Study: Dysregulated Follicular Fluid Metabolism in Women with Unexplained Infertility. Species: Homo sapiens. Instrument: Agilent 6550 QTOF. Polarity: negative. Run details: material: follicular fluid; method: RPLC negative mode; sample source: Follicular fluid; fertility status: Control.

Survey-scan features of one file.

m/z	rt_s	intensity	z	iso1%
298.9899	613	3.2e3	-	-
302.9845	613	3.1e3	-	-
542.8391	613	3.0e3	-	-
178.9898	613	2.7e3	-	-
476.9988	613	2.5e3	-	-
158.8427	613	2.5e3	-	-
482.9965	613	2.3e3	-	-
603.0032	613	2.3e3	-	-
500.9982	613	2.2e3	-	-
426.3947	615	5.1e3	-	-
673.4113	615	4.3e3	-	-
637.4760	615	4.2e3	-	-
304.9853	615	4.0e3	-	-
280.9860	615	3.1e3	-	-
434.9915	615	3.0e3	-	-
436.9948	615	2.9e3	-	-
559.0023	615	2.8e3	-	-
577.0047	615	2.5e3	-	-
295.2222	619	3.9e3	-	-
667.3938	619	3.4e3	-	-
883.1480	619	3.2e3	-	-
388.9915	619	2.5e3	-	-
276.9879	619	2.5e3	-	-
943.0124	619	2.4e3	-	-
675.4223	622	4.8e3	-	-
439.4058	622	4.1e3	-	-
720.3429	622	4.0e3	-	-
693.4609	622	3.9e3	-	-
639.4871	622	3.7e3	-	-
669.4057	622	3.3e3	-	-
655.4290	622	2.9e3	-	-
541.0000	622	2.8e3	-	-
947.1605	622	2.7e3	-	-
328.9907	622	2.6e3	-	-
414.9932	622	2.4e3	-	-
496.9948	622	2.3e3	-	-
663.4416	626	4.0e3	-	-
398.9941	626	3.1e3	-	-
316.9873	626	3.0e3	-	-
683.4613	626	2.5e3	-	-
